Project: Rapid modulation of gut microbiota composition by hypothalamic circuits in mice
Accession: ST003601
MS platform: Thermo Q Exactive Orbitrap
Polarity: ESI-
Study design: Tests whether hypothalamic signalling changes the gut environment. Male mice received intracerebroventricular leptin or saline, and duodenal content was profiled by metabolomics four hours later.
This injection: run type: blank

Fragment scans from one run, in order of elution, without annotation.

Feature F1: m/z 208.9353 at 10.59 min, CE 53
53.0412 32
69.0643 36
120.9725 40
154.9487 100
182.0181 39

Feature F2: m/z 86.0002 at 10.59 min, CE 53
53.2449 12
53.3398 16
55.4585 12
58.5731 14
76.2583 15
86.0002 100

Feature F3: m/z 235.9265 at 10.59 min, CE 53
61.9884 100

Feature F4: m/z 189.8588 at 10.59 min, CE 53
61.9881 100
71.0726 75
71.9011 73
73.0307 74
91.9922 100
169.0884 100

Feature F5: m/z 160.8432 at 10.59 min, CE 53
61.4068 40
62.1204 34
62.4929 35
65.0350 42
75.1209 39
75.5224 41
89.4377 39
91.9906 100
141.8618 38

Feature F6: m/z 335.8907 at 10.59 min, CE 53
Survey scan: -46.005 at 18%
54.9336 47
91.9882 66
91.9933 100
105.8602 59
142.0016 68
145.1375 60

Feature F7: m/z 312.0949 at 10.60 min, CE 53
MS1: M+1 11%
78.9950 57
134.0483 100
142.9017 77
224.0411 64
275.8804 68

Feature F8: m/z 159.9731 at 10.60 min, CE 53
55.0689 12
61.9884 100
63.0235 11
89.8914 13
125.0050 15

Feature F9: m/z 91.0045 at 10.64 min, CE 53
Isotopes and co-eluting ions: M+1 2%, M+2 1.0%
56.1373 95
59.6614 97
62.6905 100

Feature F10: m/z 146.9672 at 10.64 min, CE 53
61.9883 100

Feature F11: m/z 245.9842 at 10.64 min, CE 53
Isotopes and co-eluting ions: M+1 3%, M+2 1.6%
61.9883 100

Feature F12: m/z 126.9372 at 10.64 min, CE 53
63.9093 16
82.9466 100
91.9918 22

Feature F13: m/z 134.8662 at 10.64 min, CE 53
65.0148 21
66.0100 11
91.9924 19
92.0264 41
134.8669 100

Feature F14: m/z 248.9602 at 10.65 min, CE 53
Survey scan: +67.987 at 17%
56.6555 37
57.3234 51
59.4322 37
59.5658 36
71.3088 41
71.5467 38
99.9268 100
151.9448 43
152.6557 49
186.4247 41

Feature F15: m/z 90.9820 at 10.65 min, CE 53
56.2652 92
56.2681 85
56.8518 86
63.9053 91
65.3540 84
67.9951 100
74.6326 91
78.3567 92

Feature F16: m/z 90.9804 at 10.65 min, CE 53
65.4655 100
72.8670 90

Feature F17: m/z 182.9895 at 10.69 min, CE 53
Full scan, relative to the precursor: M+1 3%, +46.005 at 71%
68.9958 100
112.9871 23

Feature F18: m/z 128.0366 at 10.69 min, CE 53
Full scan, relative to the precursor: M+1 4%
51.6352 5
56.6265 5
57.3353 5
70.5075 6
73.2619 5
92.4460 5
128.0369 100

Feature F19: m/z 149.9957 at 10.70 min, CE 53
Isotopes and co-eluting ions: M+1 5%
54.1376 49
55.5305 45
57.4276 42
149.9965 100

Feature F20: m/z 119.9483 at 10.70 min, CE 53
50.1109 6
61.9883 100
63.3635 7
67.1092 6
116.5635 8
117.6097 6

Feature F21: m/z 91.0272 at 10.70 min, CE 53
51.5520 93
54.8211 78
58.1733 77
79.3282 100
86.7633 97

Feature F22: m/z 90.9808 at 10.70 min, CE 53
53.1817 86
61.7933 100

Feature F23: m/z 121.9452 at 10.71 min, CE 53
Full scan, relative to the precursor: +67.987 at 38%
51.5191 25
61.9884 100
71.5841 28
79.6502 33

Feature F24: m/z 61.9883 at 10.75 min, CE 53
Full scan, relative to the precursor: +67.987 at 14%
61.9883 100

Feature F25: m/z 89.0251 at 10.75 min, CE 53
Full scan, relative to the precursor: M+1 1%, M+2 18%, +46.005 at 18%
52.8238 4
79.1911 4
89.0251 100

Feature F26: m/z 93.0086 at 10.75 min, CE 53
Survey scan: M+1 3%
65.0146 88
76.0078 65
93.0104 100

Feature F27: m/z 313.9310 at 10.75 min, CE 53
61.9883 100
62.4207 3
63.2810 3
80.9757 3
86.6720 3
92.3812 3
160.2460 3

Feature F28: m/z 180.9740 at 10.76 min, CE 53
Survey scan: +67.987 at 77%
56.1018 83
66.5880 95
74.3977 100
83.3637 88
86.1767 86
95.3312 95
110.1800 92
112.7721 86
117.3886 80
136.4853 89

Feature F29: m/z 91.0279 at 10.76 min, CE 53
56.7071 97
58.7783 90
65.0970 100
70.1713 96
80.5698 89
80.9673 98

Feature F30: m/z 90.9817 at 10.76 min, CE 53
50.6341 77
52.6140 86
55.5495 84
61.5628 88
64.6724 100
65.6939 93
77.7510 88

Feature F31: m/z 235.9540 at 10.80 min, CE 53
61.9883 100

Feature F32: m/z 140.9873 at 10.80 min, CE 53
57.2317 82
59.1675 75
63.4314 87
83.2148 100
92.4002 94

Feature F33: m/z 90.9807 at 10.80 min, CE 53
50.2571 99
62.7425 100
83.5313 94

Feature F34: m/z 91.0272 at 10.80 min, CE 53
59.5907 89
67.0368 100

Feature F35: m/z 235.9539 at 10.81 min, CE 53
59.2206 6
61.9884 100
75.7202 6
91.9911 16
99.5335 6
137.1622 7
139.3869 8
139.7276 7
196.4433 7
198.6740 7

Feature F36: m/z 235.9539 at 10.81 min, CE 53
61.9883 100
80.0598 8
83.0243 9
91.9916 17
128.9972 9

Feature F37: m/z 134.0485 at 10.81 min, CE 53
91.9905 44
94.0111 35
107.0376 57
134.0489 100

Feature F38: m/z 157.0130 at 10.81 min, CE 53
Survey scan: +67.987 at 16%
52.0206 48
71.0187 54
89.0254 100
136.0319 57

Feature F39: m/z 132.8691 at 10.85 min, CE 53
57.9648 7
68.9958 31
112.9875 10
132.8693 100

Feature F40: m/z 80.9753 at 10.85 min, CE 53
51.4249 88
52.1796 100
68.3881 97

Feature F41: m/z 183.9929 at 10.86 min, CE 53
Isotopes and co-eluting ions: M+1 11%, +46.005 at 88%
63.0941 7
68.9958 100
69.9993 44
91.9910 11
112.9865 11
113.9903 19
117.8473 9

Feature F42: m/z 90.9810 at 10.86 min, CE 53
51.6957 69
51.8521 77
52.4421 69
72.1817 100

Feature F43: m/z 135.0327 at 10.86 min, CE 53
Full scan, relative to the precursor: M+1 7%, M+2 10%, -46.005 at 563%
59.9479 14
65.0147 50
66.0102 22
89.0254 19
92.0262 100
119.8603 18
135.0331 81

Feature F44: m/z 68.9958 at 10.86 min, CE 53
51.7369 100

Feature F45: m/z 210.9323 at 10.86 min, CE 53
50.6385 79
56.4228 84
59.6584 75
115.9796 99
119.6442 90
141.8157 99
144.2514 100

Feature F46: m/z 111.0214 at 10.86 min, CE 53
75.0971 68
81.9683 97
111.0214 100

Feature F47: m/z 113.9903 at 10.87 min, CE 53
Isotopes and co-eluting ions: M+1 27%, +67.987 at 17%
54.0907 78
55.3193 72
61.9643 84
68.9960 100
76.5431 75
95.4146 90
104.2515 91

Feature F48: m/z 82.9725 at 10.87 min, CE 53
55.8606 87
60.5219 85
74.1966 100
75.5553 91

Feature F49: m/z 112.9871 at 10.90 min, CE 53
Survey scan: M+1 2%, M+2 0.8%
68.9958 100
91.9892 2
112.9869 4

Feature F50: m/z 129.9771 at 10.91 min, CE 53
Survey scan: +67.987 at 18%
61.9883 100
91.9883 2
91.9928 2

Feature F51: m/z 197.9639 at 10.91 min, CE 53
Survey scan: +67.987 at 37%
61.0194 13
61.9883 100
91.9886 14
91.9932 21

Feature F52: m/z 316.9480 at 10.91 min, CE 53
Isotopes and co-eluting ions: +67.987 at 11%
91.9908 100
263.2315 38
304.8470 42
312.3139 37

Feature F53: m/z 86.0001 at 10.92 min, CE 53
53.1965 100
58.1891 86
63.5771 78
78.3118 76
79.2748 86

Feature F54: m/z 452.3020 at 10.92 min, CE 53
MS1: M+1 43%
60.9939 76
66.9677 84
103.0470 81
106.9794 82
109.9813 96
186.8558 85
233.0823 87
273.9738 83
308.9636 85
419.2873 100

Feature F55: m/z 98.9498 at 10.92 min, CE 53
52.5133 19
53.1186 16
54.0255 15
54.2155 19
56.2972 18
63.0453 18
74.4025 19
86.6972 25
98.9500 100

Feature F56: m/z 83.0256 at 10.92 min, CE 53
50.9258 33
53.9431 33
70.0826 37
76.9249 35
83.0257 100

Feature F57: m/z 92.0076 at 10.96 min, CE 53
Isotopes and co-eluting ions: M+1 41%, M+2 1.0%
51.6620 80
55.0915 100
80.2124 88

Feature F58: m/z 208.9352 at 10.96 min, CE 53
65.5242 79
73.3698 84
102.0854 89
158.8085 100

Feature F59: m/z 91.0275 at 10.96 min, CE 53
70.3422 100
85.7960 97

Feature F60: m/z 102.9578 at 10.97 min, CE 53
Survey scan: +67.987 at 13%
56.1933 76
70.3354 84
83.0976 100
91.9891 87

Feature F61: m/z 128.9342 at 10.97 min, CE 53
51.6327 22
63.2600 22
64.2752 25
76.1245 23
76.5362 24
79.2769 22
84.9438 100

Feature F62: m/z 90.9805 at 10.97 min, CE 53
62.5374 75
80.7826 100

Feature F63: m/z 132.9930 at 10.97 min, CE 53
57.8737 21
58.6499 20
65.5502 21
68.9959 100
73.5869 26

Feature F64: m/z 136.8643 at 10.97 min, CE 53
50.9353 22
91.9916 45
110.9739 29
136.8643 100

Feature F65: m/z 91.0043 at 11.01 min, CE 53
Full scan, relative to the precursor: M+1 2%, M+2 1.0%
50.5265 80
56.0766 100
58.3751 92
58.5622 86
62.1610 78
64.9543 83
85.0144 91

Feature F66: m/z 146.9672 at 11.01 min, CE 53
61.9884 100

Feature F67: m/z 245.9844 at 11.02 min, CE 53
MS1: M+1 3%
61.9883 100

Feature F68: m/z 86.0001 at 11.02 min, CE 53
62.5304 16
83.9105 18
86.0001 100

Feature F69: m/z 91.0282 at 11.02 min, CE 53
58.7777 100
79.4355 100
87.9605 99

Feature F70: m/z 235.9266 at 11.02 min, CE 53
61.9883 100

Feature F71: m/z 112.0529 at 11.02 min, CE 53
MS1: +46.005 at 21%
50.1441 38
52.7398 35
74.3325 41
83.4149 42
112.0530 100

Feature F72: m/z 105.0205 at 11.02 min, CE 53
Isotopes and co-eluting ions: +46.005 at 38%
56.1628 21
59.0138 100
61.7446 20
63.4437 20
67.8849 21
91.9894 45

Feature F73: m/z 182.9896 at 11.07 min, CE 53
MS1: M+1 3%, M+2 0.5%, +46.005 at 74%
68.9958 100
112.9871 24

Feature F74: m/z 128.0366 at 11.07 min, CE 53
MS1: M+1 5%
79.9562 6
83.9618 5
91.9899 16
91.9953 7
123.8722 8
128.0368 100

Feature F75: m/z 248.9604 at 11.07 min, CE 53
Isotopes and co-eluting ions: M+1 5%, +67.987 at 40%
54.0180 53
78.9494 59
91.9929 88
112.9868 100
135.8429 63
195.0235 83
197.0836 70

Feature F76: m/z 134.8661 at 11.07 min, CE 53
65.0145 24
66.0097 13
89.0250 12
92.0260 43
134.8669 100

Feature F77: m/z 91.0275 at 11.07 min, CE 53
64.4571 79
76.0836 100
78.2323 90
78.7225 86

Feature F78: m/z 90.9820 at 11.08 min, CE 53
51.5830 96
64.8279 100
77.9211 97

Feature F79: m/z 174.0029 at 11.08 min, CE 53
61.9884 100
63.9102 11
72.0629 11
76.9700 14
91.9927 25
130.0810 13
155.9482 34

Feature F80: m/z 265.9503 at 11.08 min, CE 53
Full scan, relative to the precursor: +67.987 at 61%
54.9236 12
60.0752 16
61.9883 100
62.8854 18
91.9910 42
126.1593 17

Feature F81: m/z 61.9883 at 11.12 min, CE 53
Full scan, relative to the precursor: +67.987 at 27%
61.9883 100

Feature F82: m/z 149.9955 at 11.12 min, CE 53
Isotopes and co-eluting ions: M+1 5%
64.9221 52
81.1174 57
91.9927 93
106.0055 100
107.8820 59
149.9961 88

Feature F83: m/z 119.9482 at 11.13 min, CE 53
50.5358 6
55.7645 8
61.9883 100
65.2849 7
72.9183 7
91.9914 11
109.6095 10
110.4546 7

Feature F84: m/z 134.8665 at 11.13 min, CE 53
65.0145 20
66.0102 14
69.9039 7
89.0253 12
92.0259 41
134.8668 100

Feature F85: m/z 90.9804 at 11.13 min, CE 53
50.8904 66
54.1286 87
55.9587 100
73.8691 88
77.7850 97

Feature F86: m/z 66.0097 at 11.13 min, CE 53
51.1459 3
66.0098 100

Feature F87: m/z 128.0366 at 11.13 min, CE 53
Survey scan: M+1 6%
77.0718 42
84.9440 100
91.9904 81
108.9590 39

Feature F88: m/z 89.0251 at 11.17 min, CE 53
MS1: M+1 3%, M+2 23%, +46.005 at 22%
52.8337 4
68.3882 4
78.9862 4
79.2051 4
89.0251 100

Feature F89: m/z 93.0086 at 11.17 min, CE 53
72.6273 100
79.2774 88
79.6445 97
84.4837 96

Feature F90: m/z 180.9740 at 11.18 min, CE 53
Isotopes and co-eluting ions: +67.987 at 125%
75.3484 43
77.4566 45
91.9898 100
97.6961 44
104.5003 44
112.9870 85
149.1828 51

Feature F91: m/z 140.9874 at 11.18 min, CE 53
51.1913 27
91.9897 100
91.9949 34
119.1827 28
129.8894 30

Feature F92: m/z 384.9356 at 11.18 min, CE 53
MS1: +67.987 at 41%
91.9910 100
92.9209 35
175.8258 33
248.0787 34

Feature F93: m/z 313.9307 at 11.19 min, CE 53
61.9884 100
91.9887 22
91.9933 21
263.3164 18

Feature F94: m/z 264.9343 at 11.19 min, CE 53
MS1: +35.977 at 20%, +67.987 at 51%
59.9704 45
67.0633 43
91.9925 100
186.8843 48

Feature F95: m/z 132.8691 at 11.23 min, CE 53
56.9746 9
68.9958 39
91.9887 10
117.9023 11
120.1277 10
132.8693 100

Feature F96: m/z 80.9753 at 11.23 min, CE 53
59.4692 100
61.4711 77

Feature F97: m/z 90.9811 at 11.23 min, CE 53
55.3489 94
70.3944 85
79.9092 83
87.4661 100

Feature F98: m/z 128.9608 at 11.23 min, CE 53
67.2779 36
68.1698 35
84.9439 100
100.2886 37
105.1251 44
112.8358 41
118.7160 41

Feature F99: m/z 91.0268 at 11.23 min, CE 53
53.5308 83
58.3764 95
60.7714 90
62.6497 88
63.3421 81
75.1658 100
79.4987 88
82.7311 95

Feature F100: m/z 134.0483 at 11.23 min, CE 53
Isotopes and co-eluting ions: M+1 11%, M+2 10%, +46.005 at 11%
61.6532 23
64.0487 24
77.5758 27
90.2522 25
106.8005 27
107.0376 44
134.0487 100

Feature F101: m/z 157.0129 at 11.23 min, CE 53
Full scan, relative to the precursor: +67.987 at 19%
81.0945 43
87.0961 49
89.0250 80
91.9897 100
91.9947 67

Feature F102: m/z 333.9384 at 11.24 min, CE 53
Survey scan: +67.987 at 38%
55.9781 18
61.9883 100
62.9503 22
91.9903 37

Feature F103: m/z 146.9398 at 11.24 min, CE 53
61.9883 100

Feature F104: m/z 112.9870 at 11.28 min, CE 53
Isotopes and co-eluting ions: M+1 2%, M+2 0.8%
68.9958 100
84.9912 2
112.9870 3

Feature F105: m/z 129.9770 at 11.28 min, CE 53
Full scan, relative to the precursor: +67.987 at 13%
61.9884 100
91.9916 2

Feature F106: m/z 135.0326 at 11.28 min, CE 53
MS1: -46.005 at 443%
65.0146 44
78.9614 23
89.0253 27
91.9872 21
91.9926 26
92.0261 100
135.0328 93

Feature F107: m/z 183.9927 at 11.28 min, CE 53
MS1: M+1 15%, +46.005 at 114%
66.9665 9
68.9958 100
69.9991 49
111.9251 13
113.9904 28

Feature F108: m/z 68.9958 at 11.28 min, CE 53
58.9103 100
63.6615 94

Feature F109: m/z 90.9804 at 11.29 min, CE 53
58.0531 91
58.9097 73
61.9510 72
66.8863 76
74.0547 89
76.0361 81
76.0516 100
78.0113 88
84.1151 73
88.8860 85

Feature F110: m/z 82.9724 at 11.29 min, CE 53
50.8268 74
68.4127 85
71.2187 100

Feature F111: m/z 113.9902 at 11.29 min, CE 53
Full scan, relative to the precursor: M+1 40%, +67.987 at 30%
50.3895 100
50.7975 91
51.9780 92
62.0564 100
71.3950 97

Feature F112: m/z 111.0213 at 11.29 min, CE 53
54.2974 33
60.1068 35
60.2116 38
63.3947 38
78.9593 65
81.2110 39
91.9885 100
91.9944 93

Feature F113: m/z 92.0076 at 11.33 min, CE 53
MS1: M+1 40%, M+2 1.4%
50.9042 90
65.9511 100
74.0350 99

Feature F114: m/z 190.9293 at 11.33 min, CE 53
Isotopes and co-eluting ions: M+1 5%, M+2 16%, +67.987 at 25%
59.1611 53
87.9261 100
92.9988 69
112.8179 75
154.7652 61

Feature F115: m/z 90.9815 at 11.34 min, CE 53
68.6405 88
81.6550 100

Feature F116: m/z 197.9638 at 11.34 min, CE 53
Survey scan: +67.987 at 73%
56.5571 8
57.5328 9
59.3844 8
61.9883 100
74.9963 10
86.5757 10
91.9930 34
102.3048 10
123.6258 10
179.3772 11

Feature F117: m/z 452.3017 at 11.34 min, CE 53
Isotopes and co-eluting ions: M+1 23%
69.9462 46
87.9122 47
91.9911 100
213.9988 47
222.8024 49
239.9866 45
243.1981 50
294.2692 49
345.1009 51

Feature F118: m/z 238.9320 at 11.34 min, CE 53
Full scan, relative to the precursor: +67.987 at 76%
102.9738 73
148.2226 78
178.2703 73
204.0406 100
204.6726 81
